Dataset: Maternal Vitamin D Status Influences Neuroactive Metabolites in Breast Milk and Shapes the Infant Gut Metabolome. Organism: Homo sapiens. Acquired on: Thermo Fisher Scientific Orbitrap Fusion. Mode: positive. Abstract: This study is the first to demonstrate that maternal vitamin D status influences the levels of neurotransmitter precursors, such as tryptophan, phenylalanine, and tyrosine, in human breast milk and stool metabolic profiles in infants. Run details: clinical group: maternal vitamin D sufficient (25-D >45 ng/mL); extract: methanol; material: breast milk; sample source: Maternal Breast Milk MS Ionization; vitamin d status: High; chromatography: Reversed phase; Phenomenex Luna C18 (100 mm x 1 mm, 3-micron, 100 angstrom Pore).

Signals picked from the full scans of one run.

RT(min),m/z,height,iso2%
18.06,129.0699,1.9e4,-
18.06,221.1536,1.3e4,-
18.08,297.2424,2.9e4,-
18.08,178.9907,1.6e4,-
18.09,129.0546,1.0e5,-
18.10,371.3007,5.6e4,-
18.10,371.3398,1.3e4,-
18.10,315.2530,1.2e4,-
18.11,333.2635,4.8e4,-
18.13,279.2318,1.7e4,-
18.13,371.2273,1.6e4,-
18.15,129.0546,1.0e5,-
18.17,161.0961,1.2e4,-
18.18,372.3042,1.5e4,-
18.19,115.9641,1.0e5,-
18.20,171.1380,1.3e4,-
18.22,225.1121,1.3e4,-
18.23,186.1853,2.2e4,-
18.25,371.3399,1.5e4,-
18.26,153.1274,1.6e4,-
18.27,129.0547,1.0e5,-
18.31,371.3406,1.7e4,-
18.31,190.1339,9.2e4,-
18.31,388.3419,7.4e4,-
18.31,394.3007,4.8e4,-
18.33,371.3652,1.5e4,-
18.34,281.0947,2.4e4,-
18.34,389.3454,2.4e4,-
18.34,126.9720,2.1e4,-
18.34,409.2711,2.1e4,-
18.34,138.9953,1.4e4,-
18.34,335.0481,1.3e4,-
18.34,298.0973,1.3e4,-
18.35,326.0923,2.3e4,-
18.36,283.0704,2.7e4,-
18.36,381.1798,2.6e4,-
18.36,540.1493,1.5e4,-
18.37,257.0709,9.3e4,-
18.37,283.0950,9.0e4,38
18.38,371.3285,6.1e4,-
18.38,424.2016,1.3e4,-
18.38,112.5197,1.2e4,-
18.39,167.0128,2.9e4,-
18.39,125.9863,2.2e4,-
18.41,129.0546,9.8e4,-
18.43,371.3006,6.0e4,-
18.44,172.1696,2.2e4,-
18.44,176.9522,1.6e4,-
18.44,145.1012,1.5e4,-
18.47,440.4094,1.5e4,-
18.47,213.1486,1.3e4,-
18.48,226.1226,2.4e4,-
18.48,129.0547,1.1e5,-
18.50,293.2111,3.0e4,-
18.53,371.3004,5.5e4,-
18.57,371.3006,6.7e4,-
18.58,371.3403,1.6e4,-
18.59,295.2267,3.4e4,-
18.59,372.3040,1.4e4,-
18.59,183.0571,1.2e4,-
18.60,331.2478,5.9e4,-
18.60,313.2373,4.3e4,-
18.60,303.0583,1.4e4,-
18.60,371.2609,1.3e4,-
18.61,198.1853,2.7e4,-
18.61,243.0838,1.4e4,-
18.62,129.0546,9.8e4,-
18.63,371.3288,5.3e4,-
18.63,368.0190,1.5e4,-
18.64,147.0652,8.1e4,-
18.65,372.3039,1.5e4,-
18.65,332.2512,1.3e4,-
18.66,371.3323,4.7e4,-
18.68,150.0267,1.2e4,-
18.68,177.0546,5.8e4,-
18.68,223.0965,4.3e4,-
18.69,371.2648,1.4e4,-
18.71,129.0546,1.0e5,-
18.73,311.2216,2.0e4,-
18.74,215.9784,1.8e4,-
18.74,372.3041,1.7e4,-
18.80,210.1570,2.5e4,-
18.80,516.2374,2.0e4,-
18.81,202.1802,4.9e4,-
18.81,309.1696,1.5e4,-
18.83,371.3006,6.6e4,-
18.84,165.9829,3.1e4,-
18.84,129.0546,1.0e5,-
18.87,111.5220,3.0e4,-
18.87,249.1849,2.0e4,-
18.87,224.1182,1.2e4,-
18.88,251.2005,3.4e4,-
18.90,371.3640,1.5e4,-
18.92,312.1885,4.2e4,-
18.92,286.1437,2.3e4,-
18.92,179.1431,1.2e4,-
18.98,201.9757,1.2e4,-
18.99,129.0546,1.0e5,-
18.99,179.1067,4.6e4,-
19.02,371.3400,1.7e4,-
19.03,371.3282,5.6e4,-
19.03,371.3651,1.5e4,-
19.04,251.0001,8.7e4,66
19.04,330.0084,8.6e4,-
19.04,372.0657,5.9e4,101
19.04,232.9940,2.2e4,-
19.04,376.0597,1.9e4,-
19.04,471.9300,1.9e4,-
19.04,473.9270,1.8e4,-
19.04,348.9901,1.5e4,-
19.04,350.9870,1.4e4,-
19.06,129.0546,1.1e5,-
19.06,371.3005,5.7e4,-
19.06,233.9924,2.3e4,-
19.07,332.9991,3.2e4,-
19.07,174.9921,1.5e4,-
19.08,234.9907,1.5e4,-
19.09,369.3189,1.2e4,-
19.10,252.1230,4.1e4,-
19.11,371.2658,1.3e4,-
19.13,275.2005,1.2e4,-
19.14,371.3007,6.0e4,-
19.18,376.2414,1.2e4,-
19.19,377.2558,2.2e4,-
19.21,376.2715,5.8e4,-
19.22,235.6079,2.6e4,-
19.23,235.1086,1.3e4,-
19.23,537.3275,1.3e4,-
19.23,437.3118,9.4e4,-
19.23,238.1042,8.5e4,-
19.23,475.1757,5.8e4,-
19.23,376.2440,4.6e4,-
19.23,434.3121,3.0e4,-
19.23,463.3273,2.6e4,-
19.23,215.5930,2.0e4,-
19.23,449.3481,1.6e4,-
19.23,415.2183,1.6e4,-
19.23,493.1862,1.6e4,-
19.23,387.6512,1.2e4,-
19.23,432.1787,1.2e4,-
19.24,395.2327,5.1e4,-
19.24,402.7148,3.8e4,-
19.24,444.2965,3.8e4,-
19.24,258.6175,2.6e4,-
19.24,220.1314,1.2e4,-
19.25,228.1201,1.0e5,-
19.25,404.2190,8.5e4,-
19.25,257.6198,5.8e4,-
19.25,239.1030,1.4e4,-
19.25,254.1184,1.4e4,-
19.26,371.3006,3.8e4,-
19.26,419.3013,1.7e4,-
19.27,235.6024,1.0e5,-
19.27,403.2181,4.3e4,-
19.27,405.2167,3.1e4,-
19.27,216.6121,3.0e4,-
19.27,350.1171,2.4e4,-
19.27,400.2477,1.7e4,-
19.27,393.2699,1.5e4,-
19.27,591.8445,1.4e4,-
19.27,224.0943,1.2e4,-
19.28,414.2150,6.3e4,-
19.28,237.6082,5.6e4,-
19.28,348.1216,5.4e4,-
19.28,121.0648,3.4e4,-
19.28,207.6068,3.0e4,-
19.28,238.6058,2.0e4,-
19.29,376.2733,6.0e4,-
19.29,246.1118,1.8e4,-
19.31,401.7470,1.3e4,-
19.31,372.3041,1.2e4,-
19.33,377.2558,2.3e4,-
19.33,588.3973,1.2e4,-
19.35,371.3393,2.5e4,-
19.36,371.3306,5.6e4,-
19.36,307.2478,1.7e4,-
19.40,345.1461,1.2e4,-
19.41,372.3041,1.7e4,-
19.41,371.2615,1.2e4,-
19.42,387.1929,5.0e4,-
19.42,371.3349,3.6e4,-
19.43,100.5100,6.8e4,-
19.44,129.0546,1.0e5,-
19.44,371.3653,1.5e4,-
19.45,201.9758,1.3e4,-
19.47,371.3285,6.2e4,-
19.47,371.2669,1.4e4,-
19.49,371.3006,7.3e4,-
19.50,129.0546,1.1e5,-
19.56,371.2633,1.6e4,-
19.58,371.2927,1.5e4,-
19.59,182.9618,1.3e4,-
19.60,371.3007,7.0e4,-
19.61,343.2663,2.8e4,-
19.62,159.1492,2.4e4,-
19.64,209.1900,2.8e4,-
19.65,372.3040,1.6e4,-
19.65,100.0140,1.3e4,-
19.65,112.5197,1.2e4,-
19.66,270.0549,2.2e4,-
